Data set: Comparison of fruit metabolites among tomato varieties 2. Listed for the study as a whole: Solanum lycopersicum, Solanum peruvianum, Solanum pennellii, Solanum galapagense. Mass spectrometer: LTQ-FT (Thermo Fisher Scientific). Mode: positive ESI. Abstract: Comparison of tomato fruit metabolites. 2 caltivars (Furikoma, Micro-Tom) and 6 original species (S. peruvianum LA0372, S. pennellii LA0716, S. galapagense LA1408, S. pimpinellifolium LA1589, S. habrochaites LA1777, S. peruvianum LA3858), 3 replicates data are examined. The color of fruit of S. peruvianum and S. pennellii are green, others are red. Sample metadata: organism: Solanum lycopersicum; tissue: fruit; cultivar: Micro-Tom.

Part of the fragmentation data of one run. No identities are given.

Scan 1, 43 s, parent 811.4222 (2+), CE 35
mass  relative abundance
308.281  3
439.182  2
665.836  4
666.555  11
680.269  49
681.003  15
722.760  14
723.468  7
727.702  3
728.519  6
736.764  100
737.474  31
788.499  26
793.269  5
793.982  7
802.185  6
994.432  4
995.379  3
1065.521  4
1066.438  8
1067.376  2
1164.760  12
1165.605  16
1166.530  5
1221.496  3
1222.533  9

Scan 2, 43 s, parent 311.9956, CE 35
mass  relative abundance
176.979  5
179.089  2
203.998  17
206.077  9
209.124  3
210.149  4
211.048  6
227.011  2
242.063  2
246.015  56
247.028  8
248.035  28
249.014  3
270.024  45
284.032  100

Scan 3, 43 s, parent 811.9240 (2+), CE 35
mass  relative abundance
308.317  2
666.218  7
666.941  10
680.216  21
680.933  31
682.034  2
722.739  3
723.447  12
727.993  6
728.930  3
736.648  25
737.446  100
788.817  18
789.431  6
794.034  9
794.995  4
802.676  2
995.412  3
996.421  2
1065.367  2
1066.509  5
1067.449  4
1164.585  6
1165.586  9
1166.520  15
1167.595  3
1221.423  2
1222.534  4
1223.533  7

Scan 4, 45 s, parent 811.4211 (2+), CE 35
mass  relative abundance
439.055  2
666.229  10
667.010  4
671.698  3
680.227  56
680.988  15
722.805  10
723.495  5
728.067  6
736.801  100
737.521  24
788.310  13
789.021  7
793.578  9
794.418  3
801.890  3
994.578  3
995.486  5
1065.440  4
1066.445  9
1164.640  8
1165.569  14
1166.557  7
1221.598  3
1222.560  8
1223.583  2

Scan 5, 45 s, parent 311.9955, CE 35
mass  relative abundance
177.048  5
179.003  3
203.984  18
205.947  9
209.103  2
210.095  6
211.142  6
241.975  2
246.065  56
247.108  8
248.104  28
249.120  5
269.897  48
284.014  100

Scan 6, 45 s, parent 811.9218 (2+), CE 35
mass  relative abundance
666.142  5
666.842  7
680.219  20
680.859  24
681.516  6
722.735  4
723.382  7
728.515  3
737.166  100
737.972  20
788.958  24
789.876  3
794.109  8
802.794  5
995.525  2
1065.436  2
1066.544  4
1067.435  4
1164.418  3
1165.463  8
1166.466  10
1167.499  4
1222.530  4
1223.602  5

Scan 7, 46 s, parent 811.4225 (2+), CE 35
mass  relative abundance
666.227  11
680.213  39
680.975  19
722.768  9
723.377  5
727.625  2
728.265  3
736.923  100
737.894  4
788.319  9
788.996  8
793.689  11
794.486  2
802.076  3
994.421  2
995.466  4
1065.389  3
1066.467  6
1164.493  6
1165.577  16
1166.603  3
1221.501  3
1222.529  7
1223.494  2

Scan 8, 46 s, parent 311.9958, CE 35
mass  relative abundance
177.084  5
179.026  3
203.992  17
206.037  10
208.207  3
209.127  3
210.117  4
211.166  6
242.017  2
246.030  59
247.072  9
248.007  26
249.089  4
269.874  50
283.926  100

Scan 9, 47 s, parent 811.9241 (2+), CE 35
mass  relative abundance
308.179  2
665.952  4
666.758  11
667.445  4
671.935  3
680.165  26
680.944  56
681.877  2
722.716  5
723.572  16
727.595  2
728.597  8
736.888  78
737.549  100
738.461  4
788.811  26
789.487  7
794.132  14
795.000  3
802.559  5
995.459  4
996.501  3
1065.430  3
1066.554  6
1067.497  6
1164.476  6
1165.524  13
1166.516  18
1167.531  4
1221.614  3
1222.534  5
1223.546  10
1360.542  2

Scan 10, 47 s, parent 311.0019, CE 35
mass  relative abundance
176.045  3
177.068  3
178.092  3
202.014  4
203.068  7
204.015  7
205.033  14
209.034  5
210.085  6
211.095  4
212.133  3
241.004  3
244.213  3
245.067  32
246.044  11
247.039  62
248.113  9
267.932  10
269.004  37
282.231  14
283.037  100

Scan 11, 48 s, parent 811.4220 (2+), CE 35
mass  relative abundance
308.259  2
666.208  9
666.926  5
679.965  16
680.592  35
722.804  9
723.483  3
727.988  6
736.895  100
737.949  5
788.321  12
789.003  8
793.745  8
794.439  2
802.149  5
995.401  3
1065.448  3
1066.457  7
1164.550  8
1165.563  14
1166.483  4
1221.374  2
1222.413  6
1223.445  3

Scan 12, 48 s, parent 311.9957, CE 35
mass  relative abundance
177.018  5
179.041  3
182.106  3
203.967  19
205.926  10
208.111  3
209.181  3
210.119  5
211.173  6
226.998  2
242.007  3
246.022  65
247.078  10
248.072  32
249.172  5
270.002  54
283.291  6
284.056  100

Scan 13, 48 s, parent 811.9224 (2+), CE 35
mass  relative abundance
308.283  3
666.312  10
667.049  10
680.242  33
680.977  43
723.177  15
723.956  4
728.191  5
728.879  3
736.780  56
737.498  100
788.765  26
789.518  5
794.125  15
794.940  3
802.304  4
994.486  2
995.452  3
996.483  3
1065.473  3
1066.525  6
1067.417  5
1164.590  7
1165.502  12
1166.531  14
1167.647  3
1221.522  2
1222.565  6
1223.511  7

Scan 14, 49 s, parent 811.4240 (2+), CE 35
mass  relative abundance
456.307  2
538.297  3
666.198  11
666.985  4
671.617  3
680.200  43
681.041  21
722.779  11
723.508  6
728.311  4
736.795  100
737.595  35
788.262  20
789.085  8
793.538  9
794.454  4
994.347  4
995.499  3
1065.535  5
1066.615  8
1164.549  10
1165.546  15
1166.531  5
1221.543  2
1222.533  7

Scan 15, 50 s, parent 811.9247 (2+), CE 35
mass  relative abundance
666.167  6
666.916  11
671.627  3
680.245  29
680.978  49
681.991  2
722.639  5
723.498  14
728.157  4
728.882  4
736.661  36
737.358  100
737.985  19
738.603  2
789.050  26
794.029  14
802.331  3
995.509  3
996.475  3
1065.375  3
1066.493  6
1067.484  7
1164.567  6
1165.521  13
1166.552  17
1167.660  3
1222.438  6
1223.488  8
1224.570  2

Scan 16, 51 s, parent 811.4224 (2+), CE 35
mass  relative abundance
308.229  2
665.968  5
666.574  11
680.405  56
681.317  3
722.809  11
723.432  5
727.922  5
728.609  2
736.806  100
737.473  31
788.536  18
793.620  9
794.436  3
802.132  3
994.402  2
995.385  4
1065.580  5
1066.518  7
1164.493  7
1165.520  17
1166.483  4
1221.499  3
1222.592  7
1223.568  2

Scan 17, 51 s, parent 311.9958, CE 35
mass  relative abundance
176.997  5
178.986  3
204.011  17
206.000  7
208.099  2
209.185  4
210.172  6
211.133  6
226.987  2
242.001  2
246.114  58
247.080  9
248.038  28
249.157  4
269.977  47
284.065  100

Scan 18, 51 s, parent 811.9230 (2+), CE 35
mass  relative abundance
666.111  5
666.882  10
667.533  2
680.130  20
680.933  44
722.740  5
723.588  13
728.720  8
736.659  30
737.434  100
738.434  3
789.065  26
794.126  11
794.988  2
802.562  4
995.533  3
1065.532  3
1066.517  5
1067.411  5
1164.518  5
1165.500  11
1166.461  16
1167.485  4
1222.525  5
1223.547  7
1360.587  2

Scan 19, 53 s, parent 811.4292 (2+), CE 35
mass  relative abundance
308.261  3
665.816  3
666.520  14
680.397  62
681.444  3
722.915  16
728.187  5
736.821  100
737.550  28
788.341  16
789.089  8
793.608  10
794.392  2
802.005  3
994.722  2
995.481  4
1065.488  3
1066.487  8
1164.639  9
1165.561  15
1166.505  6
1221.467  3
1222.525  9
1223.476  4

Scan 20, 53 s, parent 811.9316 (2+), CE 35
mass  relative abundance
308.282  2
666.265  6
667.001  7
679.953  9
680.678  37
681.398  11
722.665  3
723.314  7
723.998  3
728.089  3
728.854  3
737.180  100
738.018  13
788.795  14
789.462  5
794.094  11
795.019  2
802.571  4
996.326  2
1065.512  3
1066.414  5
1067.441  5
1164.659  5
1165.606  11
1166.555  11
1167.510  3
1221.536  2
1222.564  3
1223.547  6

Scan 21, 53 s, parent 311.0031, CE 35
mass  relative abundance
176.133  2
178.083  3
202.050  2
202.968  7
203.974  7
205.037  13
209.095  6
210.194  6
211.139  2
212.044  3
240.997  2
244.111  4
245.091  28
246.241  10
247.115  58
248.147  9
268.024  14
268.986  35
282.010  9
283.007  100

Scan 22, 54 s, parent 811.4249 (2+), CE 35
mass  relative abundance
308.244  2
456.208  3
666.244  12
667.000  4
680.236  49
681.012  22
722.786  16
723.536  6
727.727  3
728.328  5
736.697  100
737.409  37
788.517  22
789.500  3
793.558  10
794.361  4
802.055  4
994.316  3
995.398  4
1065.413  4
1066.418  8
1067.439  2
1164.598  10
1165.527  21
1166.430  5
1221.563  4
1222.577  9
1223.550  3
1359.517  2

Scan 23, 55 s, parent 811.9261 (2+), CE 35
mass  relative abundance
308.170  3
538.426  3
666.105  6
666.808  9
667.503  4
671.675  2
672.440  2
680.169  21
680.953  51
681.896  4
723.258  17
723.996  4
728.346  4
729.110  4
736.791  54
737.503  100
738.416  7
788.780  23
789.643  7
794.226  16
795.045  3
802.685  7
994.578  2
995.509  3
996.546  3
1065.405  3
1066.433  9
1067.439  7
1164.438  8
1165.511  14
1166.552  19
1167.592  4
1221.523  2
1222.628  6
1223.625  10
1224.557  3

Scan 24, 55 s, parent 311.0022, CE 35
mass  relative abundance
176.981  3
178.103  4
201.969  3
202.952  7
203.974  9
205.041  12
209.085  5
210.123  6
211.174  3
212.201  3
244.118  3
245.091  25
246.092  11
247.077  59
248.061  8
267.894  13
268.960  34
282.141  14
283.028  100

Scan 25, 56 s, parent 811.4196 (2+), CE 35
mass  relative abundance
308.190  2
456.260  2
666.249  14
667.041  3
679.826  14
680.496  46
681.443  3
722.732  13
723.445  3
728.080  5
736.735  100
737.454  28
788.294  17
789.064  7
793.628  10
794.626  2
801.834  3
994.402  2
995.410  3
1065.405  4
1066.481  5
1164.482  9
1165.536  18
1166.565  4
1221.489  4
1222.552  7
1223.560  2

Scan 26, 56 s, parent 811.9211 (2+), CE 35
mass  relative abundance
308.249  2
439.214  2
539.146  2
665.596  2
666.753  16
671.707  2
680.212  24
680.973  45
682.042  3
722.532  5
723.373  15
724.002  4
727.685  2
728.965  3
736.695  37
737.346  100
738.037  21
788.838  20
789.528  8
793.678  7
794.392  7
802.559  6
994.314  2
995.448  3
996.486  3
1065.633  3
1066.563  6
1067.510  6
1164.599  6
1165.555  12
1166.494  18
1167.469  4
1221.675  5
1222.771  6
1223.705  5

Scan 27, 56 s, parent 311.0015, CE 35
mass  relative abundance
176.024  2
176.999  2
178.122  5
181.043  2
202.091  3
203.064  8
204.001  8
204.991  14
209.084  5
210.103  7
211.189  3
212.083  3
241.049  3
244.095  2
245.054  30
246.035  8
247.021  64
248.125  8
267.993  11
269.068  33
282.073  11
283.103  100

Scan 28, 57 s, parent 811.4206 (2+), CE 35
mass  relative abundance
308.158  3
439.351  2
666.203  16
667.028  3
680.393  72
722.797  16
723.542  5
728.051  7
736.760  100
737.394  51
788.453  26
789.272  2
793.253  5
794.021  9
802.105  5
994.540  3
995.453  4
1065.474  6
1066.444  7
1067.548  3
1164.641  11
1165.557  22
1166.539  6
1221.458  3
1222.496  9
1223.661  3

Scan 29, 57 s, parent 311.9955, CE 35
mass  relative abundance
176.975  6
179.055  3
203.988  21
205.169  2
206.010  10
208.156  4
209.156  4
210.104  5
211.130  7
227.092  2
241.974  3
246.118  60
247.105  13
248.073  33
249.146  4
269.887  56
283.124  13
284.060  100

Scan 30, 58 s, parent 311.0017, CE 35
mass  relative abundance
176.049  2
177.012  3
177.985  4
202.011  6
202.946  8
203.947  8
205.058  16
209.100  5
210.135  7
211.140  3
212.188  2
240.969  2
244.994  32
246.160  11
247.068  62
248.143  10
268.036  16
268.945  37
282.219  14
283.034  100

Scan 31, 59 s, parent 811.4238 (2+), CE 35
mass  relative abundance
308.296  2
666.154  12
667.047  3
671.673  2
680.202  55
680.966  15
722.787  14
723.448  5
727.731  5
728.663  4
736.760  100
737.464  29
788.489  25
793.327  6
794.050  6
801.764  3
994.451  3
995.377  4
1065.404  4
1066.484  8
1067.519  2
1164.477  10
1165.497  19
1166.499  5
1221.644  4
1222.612  8
1223.562  2

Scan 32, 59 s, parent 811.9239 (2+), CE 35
mass  relative abundance
666.236  6
666.906  6
680.211  17
680.926  45
681.948  3
722.791  4
723.527  10
728.585  5
737.141  100
737.953  14
788.901  16
789.564  6
793.796  4
794.534  7
802.443  4
996.542  4
1066.488  5
1067.417  4
1164.554  4
1165.504  10
1166.501  13
1167.433  3
1222.429  4
1223.526  6

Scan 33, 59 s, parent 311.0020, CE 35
mass  relative abundance
177.004  2
178.029  4
203.032  6
204.000  6
205.026  12
209.065  4
210.141  6
211.108  2
212.138  3
244.051  2
245.020  27
246.192  11
247.040  49
248.110  8
268.078  10
269.042  30
281.948  8
282.970  100

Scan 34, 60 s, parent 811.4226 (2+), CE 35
mass  relative abundance
456.262  3
665.943  6
666.559  13
679.888  15
680.532  45
681.393  5
722.841  16
723.637  5
727.716  3
728.583  4
736.803  100
737.552  35
788.373  21
789.166  4
793.450  9
794.301  5
801.842  4
802.527  2
994.327  2
995.444  4
996.548  2
1065.548  5
1066.494  9
1164.633  11
1165.527  19
1166.503  8
1221.591  4
1222.645  7
1223.607  3

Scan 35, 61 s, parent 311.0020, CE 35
mass  relative abundance
176.185  3
177.110  4
178.141  4
182.974  2
202.005  3
203.005  9
204.108  7
205.024  15
209.017  5
210.083  6
211.026  2
212.120  3
225.968  2
240.961  2
244.053  2
245.155  28
246.159  12
247.035  59
248.121  9
267.946  14
268.971  41
282.106  12
282.994  100

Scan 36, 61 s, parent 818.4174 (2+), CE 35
mass  relative abundance
278.113  3
290.355  3
308.259  5
437.255  2
440.011  5
441.956  4
455.311  4
472.250  9
554.302  3
571.145  5
642.333  4
666.018  18
679.789  30
680.446  24
688.033  10
722.464  9
727.766  6
736.518  65
744.307  10
744.978  4
777.805  35
778.411  18
786.606  100
795.763  4
801.145  17
801.917  5
808.351  5
994.441  9
1065.453  17
1066.451  6
1136.576  5
1164.508  44
1165.575  18
1221.485  11
1222.528  5
1358.631  10

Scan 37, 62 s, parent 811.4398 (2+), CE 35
mass  relative abundance
666.207  13
666.854  4
680.263  33
681.011  12
722.808  8
723.487  2
728.122  3
736.946  100
737.906  4
788.568  17
793.686  6
794.640  2
802.001  3
995.457  3
1065.616  3
1066.535  6
1164.602  8
1165.559  12
1166.551  3
1221.725  4
1222.535  6
1223.577  2

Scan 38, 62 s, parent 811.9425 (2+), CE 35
mass  relative abundance
439.241  3
456.358  3
539.227  3
665.826  3
666.715  9
667.423  4
680.140  26
680.964  53
682.027  2
722.757  4
723.488  11
727.649  2
728.641  6
729.542  2
736.670  25
737.417  100
738.442  7
788.712  18
789.391  7
794.122  10
794.954  4
802.668  3
995.312  3
996.566  3
1065.765  5
1066.588  5
1067.523  6
1164.612  6
1165.499  9
1166.457  15
1167.626  5
1221.811  3
1222.843  6
1223.727  5
1224.637  3

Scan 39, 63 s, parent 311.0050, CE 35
mass  relative abundance
175.997  2
177.029  2
178.050  3
201.999  5
202.944  5
203.982  8
205.018  15
209.087  5
210.163  6
211.114  3
212.102  3
226.046  2
241.057  3
244.078  2
245.070  29
246.157  10
247.059  56
248.071  8
267.912  12
268.934  36
282.229  15
283.027  100

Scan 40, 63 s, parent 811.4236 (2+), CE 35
mass  relative abundance
666.264  13
666.947  4
680.251  54
680.997  18
722.873  13
723.653  3
727.788  4
728.525  4
736.764  100
737.478  37
788.539  24
789.416  3
793.587  12
794.521  3
802.409  2
994.479  3
995.496  3
1065.386  4
1066.390  8
1067.514  3
1137.533  2
1164.546  11
1165.488  18
1166.428  7
1221.583  4
1222.578  8
1223.580  4
1359.576  3
